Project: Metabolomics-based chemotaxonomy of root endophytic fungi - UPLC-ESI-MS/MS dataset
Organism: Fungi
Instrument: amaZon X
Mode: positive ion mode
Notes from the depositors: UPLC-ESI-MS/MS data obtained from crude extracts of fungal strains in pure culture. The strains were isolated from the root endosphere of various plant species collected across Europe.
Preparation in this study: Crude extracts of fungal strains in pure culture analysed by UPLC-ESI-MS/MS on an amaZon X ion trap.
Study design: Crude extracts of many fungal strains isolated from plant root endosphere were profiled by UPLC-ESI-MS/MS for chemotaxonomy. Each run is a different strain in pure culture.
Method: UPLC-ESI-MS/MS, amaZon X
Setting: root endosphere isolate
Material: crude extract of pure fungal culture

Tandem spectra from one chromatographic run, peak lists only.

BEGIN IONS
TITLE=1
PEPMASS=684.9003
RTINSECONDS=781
666.6308 100
667.5974 48
668.6078 13
END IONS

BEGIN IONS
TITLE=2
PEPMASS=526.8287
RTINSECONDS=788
270.1669 100
271.1811 15
282.1209 11
283.2955 4
300.0232 11
300.1840 8
301.2425 5
447.0941 5
464.3658 4
507.5927 4
508.2095 11
END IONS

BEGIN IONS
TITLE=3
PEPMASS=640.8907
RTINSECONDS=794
283.1430 100
284.0940 34
288.0162 8
335.9906 26
340.9891 17
368.2404 34
385.0845 38
408.9902 57
423.2427 93
424.1455 13
425.2406 41
426.9583 18
514.1166 20
558.5536 32
559.9645 19
576.3551 9
601.3624 8
605.4591 28
622.2391 18
622.8042 32
623.6240 32
END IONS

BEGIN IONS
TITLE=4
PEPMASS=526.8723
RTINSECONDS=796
270.1157 100
284.2388 9
308.9578 5
446.1783 14
481.3364 31
509.3268 6
END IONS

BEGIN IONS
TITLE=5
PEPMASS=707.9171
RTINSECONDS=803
202.8024 25
309.1159 32
310.2719 32
369.0218 38
372.1156 37
393.2406 56
412.1192 33
423.0843 33
425.3694 34
426.1906 68
450.1156 31
452.3823 38
471.1774 27
491.2400 24
506.0532 43
526.3941 27
528.3032 32
529.4282 32
549.1779 29
553.3340 25
581.1162 37
589.2414 27
607.3347 26
608.3191 83
619.6155 66
631.4020 73
659.3343 28
662.3170 37
663.4675 100
664.3809 65
681.4595 51
688.3055 39
691.2556 58
691.8417 26
693.2257 48
694.4166 25
END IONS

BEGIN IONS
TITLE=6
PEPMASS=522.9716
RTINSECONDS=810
212.9197 12
270.1388 100
298.1515 92
299.2406 34
END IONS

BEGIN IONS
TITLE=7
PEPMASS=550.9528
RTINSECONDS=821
296.1453 11
298.2217 100
299.1482 18
300.1468 5
END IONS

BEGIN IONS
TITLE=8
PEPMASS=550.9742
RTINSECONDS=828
296.3030 21
298.1813 100
298.3683 30
299.0395 39
325.1771 8
384.8351 42
520.2405 25
END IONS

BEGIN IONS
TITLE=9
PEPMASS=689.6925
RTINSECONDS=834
291.9263 6
302.1466 17
305.0217 21
350.8970 35
409.0537 25
416.2400 21
433.0220 13
445.1472 30
452.1453 11
468.3641 11
481.1426 5
490.1476 34
513.1182 7
549.0531 21
559.3028 18
562.2092 40
571.4257 7
579.3032 11
588.0400 21
588.3683 35
605.9688 4
608.8406 100
609.0676 11
620.3033 20
622.5190 31
645.0853 25
645.4623 26
652.4904 18
671.3439 23
673.5846 25
688.1467 36
END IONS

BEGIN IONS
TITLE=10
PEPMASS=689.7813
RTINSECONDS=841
206.7721 37
257.0842 32
264.9282 29
338.9592 35
371.0575 17
405.9839 55
408.3030 34
435.0530 53
465.3334 15
490.2082 10
518.1151 13
519.3336 14
549.3575 100
561.2724 16
562.4892 10
563.5795 7
607.2799 42
608.1823 35
609.3658 15
617.4558 6
622.4273 16
634.8347 18
644.4695 4
646.3061 45
653.3975 34
670.4599 39
671.4933 14
672.4902 27
END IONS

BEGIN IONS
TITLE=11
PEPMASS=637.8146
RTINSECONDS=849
264.2041 6
320.8343 16
381.0851 100
455.1158 29
506.0569 47
553.1475 23
554.1777 25
554.9594 20
556.2413 50
619.3653 21
620.5542 15
END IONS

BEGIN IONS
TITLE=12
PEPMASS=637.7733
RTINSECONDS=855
354.9284 39
371.0204 15
381.0308 42
381.2255 22
382.1719 100
413.1155 57
457.3337 9
555.3344 67
573.3341 30
575.4915 36
579.1467 31
591.2607 41
619.3970 17
END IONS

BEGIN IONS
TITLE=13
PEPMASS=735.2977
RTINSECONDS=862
385.1277 24
501.2052 85
502.1500 26
503.1975 6
517.2983 6
518.2986 8
519.1552 64
519.6003 8
520.1535 15
521.0526 5
653.2684 100
653.5349 6
653.8452 4
654.0897 24
654.3369 37
655.2977 18
730.4296 5
END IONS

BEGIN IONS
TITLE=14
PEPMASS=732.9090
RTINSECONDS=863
385.0833 25
386.1148 12
501.1665 98
502.1826 27
503.1724 5
517.1648 7
519.2216 74
519.8763 5
520.2069 19
635.3928 5
652.2281 7
652.7619 12
653.2962 100
654.3141 35
655.3748 5
END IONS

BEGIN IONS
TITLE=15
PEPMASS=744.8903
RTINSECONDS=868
607.2665 10
608.2858 8
663.3668 100
664.3723 51
665.3773 10
END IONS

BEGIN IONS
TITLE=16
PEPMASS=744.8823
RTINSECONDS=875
607.3220 13
608.4045 7
663.3593 100
664.3639 61
665.4174 18
END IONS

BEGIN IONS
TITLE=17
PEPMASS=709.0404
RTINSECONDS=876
607.3284 30
608.3241 17
609.2803 5
663.4327 100
663.6915 6
664.3488 48
665.3865 9
END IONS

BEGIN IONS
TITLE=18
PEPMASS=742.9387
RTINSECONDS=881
607.2749 15
608.2952 10
663.3522 100
664.3353 47
665.3345 6
END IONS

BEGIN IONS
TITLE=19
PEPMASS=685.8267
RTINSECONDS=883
196.0520 13
283.1762 19
300.2093 19
309.2075 67
311.0533 49
414.0214 28
429.1784 83
441.1736 7
500.0872 39
514.9541 8
515.2452 11
553.1774 15
585.2722 78
603.1469 13
604.3057 100
613.1773 12
617.5845 41
629.1738 9
652.4644 33
654.4619 24
665.9889 6
666.3325 16
667.6851 35
669.5530 63
END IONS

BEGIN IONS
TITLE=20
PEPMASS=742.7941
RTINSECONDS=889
607.2502 13
608.2640 7
663.3831 100
664.4305 47
665.3142 8
END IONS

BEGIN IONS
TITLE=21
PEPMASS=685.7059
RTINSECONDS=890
195.9889 13
211.0223 33
255.2388 10
294.9286 46
318.1149 11
350.8653 25
371.1050 49
403.0842 35
428.2682 49
429.0219 34
429.2774 37
430.9301 25
468.3340 21
489.1400 100
489.3027 48
513.0518 10
515.1698 64
561.1739 8
596.1785 40
597.3925 7
598.1779 53
602.3967 62
603.3442 15
604.1149 11
616.2724 11
627.3036 21
628.3964 14
639.1780 29
640.2708 22
641.4280 31
651.4908 29
654.3014 16
656.4285 55
666.4905 9
668.5828 11
END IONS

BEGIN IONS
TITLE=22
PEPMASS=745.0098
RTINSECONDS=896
458.9601 4
607.2404 22
608.3212 12
662.6157 5
663.4421 100
664.3500 63
665.3608 27
741.6051 9
END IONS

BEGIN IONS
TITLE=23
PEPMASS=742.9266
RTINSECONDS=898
607.2113 11
608.3634 8
663.3878 100
664.3447 36
665.3074 7
END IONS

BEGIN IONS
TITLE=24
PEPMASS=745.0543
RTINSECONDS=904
302.9592 4
540.2407 8
543.0528 7
555.3973 9
607.3030 7
608.2156 8
610.3657 4
663.1785 8
663.5017 8
664.3586 100
665.3937 48
666.3312 9
END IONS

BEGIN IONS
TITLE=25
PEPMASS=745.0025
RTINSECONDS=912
237.0534 18
295.1764 5
427.2705 5
433.2394 5
442.9916 6
447.1153 11
448.0215 26
463.0801 22
464.3965 11
487.0529 11
501.1783 15
552.1146 7
602.2408 10
603.3036 6
604.2381 4
608.1454 6
609.4595 10
629.4598 14
662.0828 35
663.3729 25
663.5267 19
664.2994 100
664.4352 13
665.3295 6
666.8031 18
667.2114 15
675.3079 14
686.3660 6
703.8998 13
724.0199 5
725.4910 14
727.5301 21
728.5842 41
743.4469 11
END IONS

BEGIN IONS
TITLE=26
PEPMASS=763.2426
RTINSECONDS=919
413.1298 42
414.1024 10
529.2440 100
530.2518 42
531.1996 11
544.2748 5
545.2556 6
546.3295 7
547.2284 69
548.2592 24
561.1524 6
680.3893 4
681.4005 91
681.9634 16
682.3003 57
683.2540 11
END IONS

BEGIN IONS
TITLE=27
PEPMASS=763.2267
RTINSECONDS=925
281.0530 14
412.1769 5
412.8123 13
413.0632 28
413.8659 9
414.0570 12
415.0261 8
429.7114 7
505.2736 8
506.1160 10
519.9910 10
529.2855 83
530.0281 16
530.2365 56
531.3363 28
546.4279 7
547.2209 44
547.5297 17
548.1068 50
548.2617 23
549.2078 6
551.4899 5
553.2386 4
562.2404 15
679.3970 12
681.2768 10
682.1754 100
682.4317 34
683.0281 32
683.3809 19
684.2452 31
715.4913 7
716.2089 5
716.8962 10
743.4273 6
744.6519 13
END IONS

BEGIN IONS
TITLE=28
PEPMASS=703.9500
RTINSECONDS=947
231.2704 6
232.8968 13
242.9271 10
262.8965 5
349.0227 7
394.0217 16
417.9597 12
418.8394 15
419.0384 63
421.1159 28
421.9893 10
447.1782 14
473.2721 9
493.0217 15
548.2040 5
569.1865 100
569.3728 28
570.3340 7
571.3029 18
578.1498 7
615.4282 29
620.2706 9
620.5351 11
621.3107 57
622.3654 15
685.1494 13
END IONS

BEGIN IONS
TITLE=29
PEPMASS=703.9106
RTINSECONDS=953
249.9540 9
262.9277 48
281.0233 50
350.0533 42
393.1735 6
418.9127 94
419.0866 90
433.0228 45
450.0829 23
464.2422 16
531.2350 8
545.6781 73
563.1500 30
567.1780 27
570.2720 100
617.3960 18
620.2724 28
622.3353 35
623.1237 27
624.4892 20
656.5064 44
687.1781 57
END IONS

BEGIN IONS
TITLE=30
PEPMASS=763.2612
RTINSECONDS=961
267.0204 8
296.2399 12
322.9589 16
323.1919 5
430.9607 15
434.1139 8
460.9603 17
466.0849 17
561.1154 44
573.4670 34
620.3661 18
650.3989 27
663.3035 59
679.1564 26
680.4585 45
681.4280 54
682.2307 100
682.5327 33
683.5219 54
684.3019 13
693.5528 14
704.9914 30
731.4589 20
761.5544 17
END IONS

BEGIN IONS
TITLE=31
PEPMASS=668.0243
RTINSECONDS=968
586.3483 95
587.3303 100
588.3234 16
END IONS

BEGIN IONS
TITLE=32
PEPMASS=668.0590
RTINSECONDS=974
188.8657 6
256.8653 5
270.9280 5
377.9908 5
419.2095 12
422.1464 6
429.1781 16
538.3357 4
586.1817 15
586.4482 9
586.8727 6
587.3319 100
588.2289 15
588.9906 10
603.3368 7
631.5851 11
END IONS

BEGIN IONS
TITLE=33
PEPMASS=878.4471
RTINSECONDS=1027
288.1155 5
289.9596 8
399.2723 4
539.1474 5
543.6778 4
575.3859 28
576.5424 10
595.3509 7
597.3617 100
598.4303 59
599.4823 23
600.3678 6
601.3926 12
621.3910 52
622.3801 24
623.3555 42
623.5785 5
624.4203 10
625.4302 10
637.4590 5
782.8657 7
795.5217 6
816.4596 5
858.5923 10
859.9695 7
860.9635 9
861.4905 5
END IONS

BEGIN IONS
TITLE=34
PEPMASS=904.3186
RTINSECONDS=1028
558.2406 5
592.0569 7
599.7769 5
601.3914 6
603.5332 7
607.6469 4
621.3747 43
622.3924 27
623.4018 100
624.4162 32
625.4230 49
821.8660 7
823.5201 7
838.8350 6
887.5989 5
END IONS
